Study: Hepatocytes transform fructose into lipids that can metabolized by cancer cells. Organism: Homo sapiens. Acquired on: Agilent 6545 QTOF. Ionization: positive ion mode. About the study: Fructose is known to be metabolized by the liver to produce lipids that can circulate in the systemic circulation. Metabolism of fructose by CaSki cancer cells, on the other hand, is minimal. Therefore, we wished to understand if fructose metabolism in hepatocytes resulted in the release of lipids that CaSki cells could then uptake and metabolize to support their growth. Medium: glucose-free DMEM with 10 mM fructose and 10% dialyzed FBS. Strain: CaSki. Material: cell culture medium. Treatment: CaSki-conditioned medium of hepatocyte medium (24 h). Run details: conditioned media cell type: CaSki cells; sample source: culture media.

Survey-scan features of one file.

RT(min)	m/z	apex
9.56	681.5	3.3e2
9.56	808.8	2.5e2
9.57	748.8	7.3e2
9.57	724.4	5.4e2
9.57	214.9	4.6e2
9.57	858.7	3.6e2
9.57	1166.7	3.3e2
9.57	738.5	3.2e2
9.59	832.6	3.1e2
9.60	390.9	2.7e2
9.61	572.4	4.3e2
9.63	820.5	3.0e2
9.64	682.8	3.1e2
9.66	1012.7	4.0e2
9.67	440.4	3.3e2
9.67	588.8	2.8e2
9.68	748.8	5.7e2
9.68	257.3	3.4e2
9.69	952.6	3.1e2
9.69	654.8	2.9e2
9.70	660.8	5.0e2
9.71	610.8	3.3e2
9.71	1188.7	2.8e2
9.73	924.8	3.5e2
9.74	448.4	5.0e2
9.75	1034.7	3.2e2
9.76	748.8	6.7e2
9.76	540.3	4.9e2
9.80	484.4	3.2e2
9.81	659.4	4.7e2
9.81	704.5	3.5e2
9.81	637.4	3.7e2
9.85	660.0	3.7e2
9.86	858.7	4.2e2
9.86	682.8	3.2e2
9.86	1166.7	3.0e2
9.87	265.3	3.2e2
9.88	864.5	2.3e2
9.89	1188.7	2.6e2
9.90	722.5	2.6e2
9.90	654.8	4.3e2
9.90	638.0	3.6e2
9.91	716.4	4.2e2
9.92	390.9	2.5e2
9.93	610.8	4.1e2
9.93	440.4	3.0e2
9.95	214.9	4.8e2
9.95	632.8	3.8e2
9.97	660.0	3.0e2
9.98	616.0	3.5e2
9.98	484.4	3.4e2
9.98	952.6	3.0e2
10.00	748.8	5.2e2
10.00	528.4	3.6e2
10.01	716.4	3.5e2
10.01	1144.7	3.4e2
10.02	814.8	6.3e2
10.02	836.8	5.4e2
10.05	1166.7	3.6e2
10.05	456.8	4.5e2
10.06	638.0	3.8e2
10.07	748.8	6.0e2
10.09	726.8	3.3e2
10.09	593.9	2.7e2
10.10	672.4	3.2e2
10.10	543.3	2.7e2
10.10	682.8	3.0e2
10.11	924.8	3.4e2
10.11	440.4	3.1e2
10.12	864.5	2.6e2
10.15	484.4	4.2e2
10.15	725.5	2.6e2
10.15	820.5	2.7e2
10.18	301.2	5.7e2
10.18	257.3	5.0e2
10.19	265.3	4.3e2
10.20	792.8	7.2e2
10.20	748.7	5.8e2
10.20	228.2	5.1e2
10.20	458.4	4.3e2
10.21	302.2	4.9e2
10.22	278.2	5.3e2
10.23	434.8	4.7e2
10.23	892.5	3.8e2
10.23	1188.7	2.8e2
10.24	236.9	4.5e2
10.24	431.4	3.5e2
10.24	682.0	4.2e2
10.24	565.5	3.8e2
10.24	250.2	2.9e2
10.24	1122.7	2.8e2
10.25	257.3	4.3e2
10.25	632.8	4.3e2
10.25	224.9	3.8e2
10.25	924.8	3.5e2
10.26	1034.7	2.8e2
10.27	792.8	7.2e2
10.27	523.3	5.6e2
10.28	748.8	5.8e2
10.28	747.5	4.7e2
10.28	1166.7	3.4e2
10.28	567.3	2.9e2
10.29	563.6	5.7e2
10.29	748.0	5.1e2
10.30	880.7	2.3e2
10.32	616.0	3.5e2
10.34	726.0	5.4e2
10.35	473.4	5.2e2
10.36	593.9	3.9e2
10.37	549.9	4.1e2
10.39	858.7	3.7e2
10.40	836.7	4.3e2
10.40	1034.7	3.1e2
10.41	654.8	3.2e2
10.42	792.8	7.4e2
10.42	458.4	7.1e2
10.44	704.0	6.1e2
10.48	704.5	5.0e2
10.49	748.8	4.8e2
10.50	528.4	4.5e2
10.51	593.9	3.9e2
10.53	682.0	6.8e2
10.54	858.7	3.1e2
10.57	619.6	5.3e2
10.57	591.6	5.1e2
10.58	484.4	4.2e2
10.58	610.8	3.8e2
10.59	312.3	3.6e2
10.59	332.3	2.9e2
10.60	748.8	4.6e2
10.60	672.4	2.8e2
10.62	836.7	4.5e2
10.63	660.0	7.2e2
10.63	682.7	3.6e2
10.63	571.9	4.2e2
10.66	632.8	3.9e2
10.67	716.4	3.8e2
10.67	224.9	3.4e2
10.68	748.8	5.0e2
10.68	744.5	2.7e2
10.69	383.4	3.5e2
10.70	505.4	3.7e2
10.70	440.4	2.8e2
10.71	747.5	3.4e2
10.72	549.9	3.5e2
10.73	748.7	5.2e2
10.74	880.7	3.1e2
10.76	864.5	2.9e2
10.79	858.7	3.7e2
10.80	704.0	3.8e2
10.82	214.9	4.8e2
10.83	792.8	6.8e2
10.87	682.8	4.3e2
10.88	744.5	2.8e2
10.91	660.0	5.3e2
10.91	892.5	4.3e2
10.94	908.6	3.1e2
10.96	792.8	6.4e2
10.96	654.8	3.0e2
10.97	836.8	5.1e2
11.00	748.7	4.8e2
11.02	434.8	4.8e2
11.03	632.8	3.9e2
11.05	748.8	4.6e2
11.06	337.3	6.8e2
11.07	375.3	3.7e2
11.08	1080.8	5.6e2
11.08	236.9	4.5e2
11.11	860.7	3.1e2
11.11	1081.8	3.0e2
11.13	1012.7	4.0e2
11.14	672.4	2.8e2
11.15	716.4	4.1e2
11.15	703.5	3.1e2
11.17	628.2	7.3e2
11.17	880.7	3.7e2
11.19	412.9	4.0e2
11.19	860.7	3.0e2
11.20	1036.8	6.2e2
11.20	748.7	4.2e2
11.21	1034.7	3.7e2
11.21	654.8	3.4e2
11.24	634.5	2.6e2
11.25	440.4	2.8e2
11.26	836.7	4.3e2
11.26	682.0	3.0e2
11.28	792.8	5.8e2
11.28	748.8	4.1e2
11.29	772.6	2.5e2
11.31	744.5	2.6e2
11.33	505.9	7.2e2
11.34	993.7	4.0e2
11.36	412.9	3.6e2
11.36	816.6	3.7e2
11.39	654.8	2.8e2
11.40	549.9	3.7e2
11.40	374.3	3.2e2
11.41	440.4	3.8e2
11.42	336.3	6.8e2
11.43	483.9	6.6e2
11.43	214.9	4.1e2
11.45	632.8	4.5e2
11.48	704.5	4.1e2
11.48	527.9	3.3e2
11.49	880.7	3.8e2
11.50	440.5	3.8e2
11.50	610.8	3.5e2
11.53	792.8	5.6e2
11.53	748.8	3.9e2
11.55	654.8	3.0e2
11.56	484.4	6.1e2
11.56	858.7	4.6e2
11.57	461.4	6.0e2
11.59	429.2	4.0e2
11.60	492.4	6.8e2
11.60	549.9	2.9e2
11.61	968.8	3.7e2
11.62	414.3	4.5e2
11.63	392.3	3.7e2
11.63	286.9	3.4e2
11.63	748.8	3.2e2
11.64	880.7	3.0e2
11.67	760.5	5.5e2
11.68	936.6	3.2e2
11.68	1012.7	3.2e2
11.68	571.9	3.1e2
11.69	440.4	3.1e2
11.70	638.0	3.2e2
11.71	892.5	4.4e2
11.71	324.3	4.1e2
11.72	660.8	6.5e2
11.73	659.5	4.2e2
11.73	748.8	3.5e2
11.74	992.7	2.7e2
11.75	610.8	3.0e2
11.75	792.8	6.0e2
11.75	704.5	3.1e2
11.76	412.9	3.9e2
11.76	681.5	3.6e2
11.79	571.9	3.5e2
11.80	537.4	4.4e2
11.80	716.4	3.6e2
11.80	549.9	3.6e2
11.81	473.4	4.8e2
11.81	748.8	3.8e2
11.83	259.2	7.2e2
11.83	315.2	4.8e2
11.84	817.6	6.8e2
11.84	214.9	3.6e2
11.84	990.7	2.9e2
11.86	395.3	3.0e2
11.86	684.6	2.7e2
11.87	968.8	3.4e2
11.88	527.4	4.0e2
11.88	632.8	3.4e2
11.88	681.5	3.2e2
11.88	236.9	3.1e2
11.89	748.7	3.5e2
11.91	637.5	3.1e2
11.91	478.4	3.0e2
11.94	304.3	4.7e2
11.94	792.8	5.0e2
11.94	880.7	3.4e2
11.96	528.4	5.5e2
11.98	593.4	4.0e2
11.98	672.4	3.2e2
11.98	1012.7	3.1e2
11.98	304.3	2.9e2
11.99	676.8	2.5e2
11.99	339.3	4.9e2
11.99	632.8	3.0e2
12.00	723.6	4.0e2
12.01	214.9	3.5e2
12.02	615.5	3.6e2
12.03	820.5	2.6e2
12.06	637.5	3.7e2
12.06	582.4	2.8e2
12.07	1094.4	5.5e2
12.09	1012.7	3.6e2
12.11	527.4	3.3e2
12.12	286.9	3.5e2
12.12	214.9	3.5e2
12.12	936.6	3.3e2
12.12	968.8	3.0e2
12.14	792.8	4.7e2
12.14	748.8	4.0e2
12.16	458.4	5.5e2
12.17	748.8	3.6e2
12.18	716.4	4.3e2
12.19	880.7	3.6e2
12.19	615.5	3.0e2
12.20	1095.6	4.5e2
12.20	876.2	3.4e2
12.20	478.4	2.8e2
12.24	632.8	3.6e2
12.26	571.4	3.8e2
12.26	748.7	3.1e2
12.27	615.5	3.7e2
12.27	412.9	2.9e2
12.28	214.9	3.6e2
12.28	549.4	2.9e2
12.28	880.7	4.1e2
12.29	792.8	5.3e2
12.29	892.5	3.7e2
12.31	417.2	5.3e2
12.32	440.4	4.0e2
12.34	858.7	3.4e2
12.35	836.8	4.1e2
12.36	484.4	3.6e2
12.38	679.4	6.1e2
12.38	1263.6	4.8e2
12.39	641.4	5.4e2
12.40	672.4	3.7e2
12.43	892.5	3.9e2
12.43	820.5	2.7e2
12.44	549.4	3.4e2
12.44	748.8	2.5e2
12.45	550.9	3.5e2
12.48	744.5	3.0e2
12.50	704.5	3.5e2
12.51	286.9	4.1e2
12.51	836.7	4.0e2
12.53	700.4	2.3e2
12.55	440.4	3.4e2
12.55	880.7	3.1e2
12.57	632.8	3.7e2
12.62	682.8	5.5e2
12.62	700.4	2.8e2
12.64	712.5	5.2e2
12.64	430.4	5.1e2
12.65	642.4	4.8e2
12.66	645.6	6.2e2
12.66	224.9	4.7e2
12.66	748.6	3.7e2
12.66	593.6	3.6e2
12.67	792.8	4.7e2
12.67	615.6	4.2e2
12.67	484.4	4.0e2
12.67	632.8	3.4e2
12.67	654.8	3.1e2
12.67	329.2	4.9e2
12.67	278.2	3.1e2
12.68	276.3	6.9e2
12.68	304.3	6.3e2
12.68	1095.2	5.7e2
12.68	302.2	5.7e2
12.68	356.4	5.0e2
12.68	660.5	4.2e2
12.68	281.3	4.0e2
12.68	1095.4	3.8e2
12.68	304.9	3.7e2
12.68	672.4	3.7e2
12.68	634.5	2.9e2
12.69	1094.8	5.8e2
12.69	640.5	3.4e2
12.69	391.2	3.2e2
12.69	440.4	3.0e2
12.70	456.8	5.2e2
12.70	266.2	4.4e2
12.70	748.8	2.9e2
12.71	307.3	6.5e2
12.71	1095.0	5.1e2
12.71	880.7	3.6e2
12.71	323.2	3.5e2
12.71	550.9	3.0e2
12.72	214.9	4.8e2
12.72	671.6	4.6e2
12.72	236.9	5.8e2
12.72	412.9	4.6e2
12.72	391.3	3.4e2
12.72	628.4	2.6e2
12.73	434.8	5.6e2
12.73	641.6	4.9e2
12.74	792.8	5.0e2
12.74	265.3	5.0e2
12.74	684.6	2.6e2
12.75	593.6	5.4e2
12.77	617.6	4.0e2
12.77	286.9	3.9e2
12.77	297.3	3.3e2
12.78	377.3	4.6e2
12.78	163.1	3.8e2
12.79	621.6	4.5e2
12.80	291.3	5.4e2
12.80	177.2	5.4e2
12.80	181.2	3.9e2
12.80	535.5	3.1e2
12.82	167.1	5.3e2
12.82	153.1	4.6e2
12.82	536.4	6.7e2
12.83	213.2	3.7e2
12.83	679.7	3.1e2
12.84	422.3	3.6e2
12.84	163.1	3.5e2
12.88	528.4	4.9e2
12.89	892.5	3.5e2
12.91	440.4	3.8e2
12.91	748.6	2.9e2
12.92	660.5	3.8e2
12.92	434.8	3.2e2
